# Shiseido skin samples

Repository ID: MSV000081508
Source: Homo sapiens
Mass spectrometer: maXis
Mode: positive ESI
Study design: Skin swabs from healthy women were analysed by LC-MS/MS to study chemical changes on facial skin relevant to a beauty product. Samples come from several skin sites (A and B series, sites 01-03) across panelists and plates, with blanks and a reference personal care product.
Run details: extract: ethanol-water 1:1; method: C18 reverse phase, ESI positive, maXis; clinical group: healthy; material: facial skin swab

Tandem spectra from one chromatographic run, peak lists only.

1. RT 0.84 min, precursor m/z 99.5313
84.9600 375
88.0275 1000

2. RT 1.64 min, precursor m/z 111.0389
74.9779 178
79.0195 501
88.0226 1000
90.9544 57
91.0272 415
92.9617 178
96.9968 48
97.0287 835
99.0128 59
100.0301 187

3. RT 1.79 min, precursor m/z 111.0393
79.0182 369
87.0023 72
88.0225 1000
91.9478 390
96.0094 724
99.0137 497
100.0342 600
109.0360 293

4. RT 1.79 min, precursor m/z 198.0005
138.9595 194
156.9767 169
174.9876 442
176.9779 307
178.9749 335
180.1148 220
180.9615 38
188.9709 184
194.9905 253
198.0003 1000

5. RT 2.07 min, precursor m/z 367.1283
207.0518 101
208.0629 42
233.0668 71
251.0787 201
277.0959 325
321.1218 1000
322.1266 191
367.1232 82

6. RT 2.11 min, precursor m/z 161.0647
102.9699 12
104.0327 15
113.9616 12
118.9983 14
125.9870 47
126.0421 50
130.0463 19
139.0523 181
143.9857 14
144.0004 13
145.0188 13
145.0528 15
148.0587 47
161.0649 1000

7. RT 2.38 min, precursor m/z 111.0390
74.9744 108
79.0180 220
87.0056 322
87.9746 65
88.0245 1000
91.0250 92
97.0284 423
97.9900 92
99.0220 122

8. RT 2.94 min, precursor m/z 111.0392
79.0187 218
87.0086 255
88.0247 1000
88.0995 47
97.0268 415
99.0133 451
100.0344 294
109.0391 270

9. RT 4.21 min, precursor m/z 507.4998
247.9359 167
327.0930 181
417.1624 167
433.4256 151
440.1220 198
446.1314 142
455.1183 214
459.4496 151
461.1491 151
498.4919 394
499.6506 149
503.7772 160
505.2731 149
507.4984 1000

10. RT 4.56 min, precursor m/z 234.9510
133.0990 146
150.9759 236
163.0281 158
181.0419 240
181.1083 108
185.9409 315
198.9329 379
211.9577 174
213.0282 36
213.2701 36
216.0559 138
216.9410 170
229.9967 200
234.9537 1000

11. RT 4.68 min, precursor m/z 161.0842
84.9582 194
125.9856 763
138.0659 133
141.0723 243
141.9511 218
143.9988 1000
146.1889 95
150.0646 192
152.0679 182
156.9566 239
159.0783 245

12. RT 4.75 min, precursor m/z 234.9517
168.1027 692
184.9438 1000
188.9728 506
189.0454 465
191.9424 471
199.0642 500
200.9463 657
202.9492 657
207.9617 105
211.9522 524
216.9349 483
219.1318 453
232.9989 105

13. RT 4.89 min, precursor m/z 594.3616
103.0747 55
117.0926 128
129.0927 55
133.0875 85
145.1183 52
147.1059 84
300.1805 52
394.7720 56
442.1638 65
502.8881 68
526.2946 76
560.9553 57
591.3550 78
594.3583 1000

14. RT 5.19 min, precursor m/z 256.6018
106.0740 196
136.0960 217
169.0487 372
178.0529 194
202.9298 231
227.0923 268
228.0877 348
233.0559 196
236.0873 664
237.1090 229
245.0980 1000
245.2333 233
254.0984 791
255.0987 225

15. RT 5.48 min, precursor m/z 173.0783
96.9789 18
124.9758 125
133.9805 276
134.9327 130
142.9883 153
151.9501 30
152.9523 150
155.2029 23
156.9585 139
163.9606 178
173.0775 1000

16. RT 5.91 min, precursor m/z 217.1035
115.8462 15
174.9646 39
183.9354 98
188.9789 55
189.1664 79
192.9398 89
198.9652 72
199.9818 76
217.1058 1000

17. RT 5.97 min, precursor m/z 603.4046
133.0997 41
191.0593 70
274.8940 45
279.1972 42
322.8909 40
340.2351 47
353.8629 41
417.2754 38
485.3270 37
494.2910 37
541.7572 43
566.7406 38
571.0244 41
603.4095 1000

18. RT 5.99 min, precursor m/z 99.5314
79.0176 375
88.0223 1000
97.0292 865

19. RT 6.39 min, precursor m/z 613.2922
189.0359 271
284.8958 306
287.9859 312
292.8986 280
295.8682 297
391.3762 286
391.8141 248
427.8321 274
450.8360 268
491.7911 257
501.3102 262
516.7784 274
533.3282 624
613.2939 1000

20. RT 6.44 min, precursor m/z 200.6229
95.0807 172
98.9767 511
110.9519 102
111.1197 484
131.0087 290
149.0150 1000
150.0447 731
152.0368 398
152.9516 382
167.0308 419
178.9569 624
183.9809 548
194.1976 451
198.1187 495

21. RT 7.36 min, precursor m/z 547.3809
218.0989 39
367.2867 44
408.2642 29
429.3091 29
471.3280 40
473.3422 197
474.3419 57
515.3564 706
516.3559 234
544.3339 30
545.3986 100
547.3826 1000

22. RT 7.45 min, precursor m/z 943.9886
133.0941 34
177.1182 44
239.1571 32
279.1059 58
291.2209 40
429.3084 44
499.1892 33
561.3809 42
639.3342 45
826.1143 38
876.1042 36
933.9390 33
941.6254 112
943.9871 1000

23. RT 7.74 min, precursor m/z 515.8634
133.0851 975
139.1514 485
175.9898 459
245.1341 667
249.1225 736
271.9267 541
343.1945 516
344.2426 566
428.8872 579
485.3437 566
487.5138 938
495.1837 516
513.3549 1000
515.8680 799

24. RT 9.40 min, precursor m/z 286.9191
108.0496 720
120.9838 820
145.1159 180
209.1323 1000
222.9175 520
240.9166 820
241.9321 650
263.9405 180

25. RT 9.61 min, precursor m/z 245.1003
90.9766 223
128.0690 56
177.0481 204
186.9722 60
199.1939 204
243.1132 273
245.0979 1000

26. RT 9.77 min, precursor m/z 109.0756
108.2234 69
108.6047 89
109.0782 1000
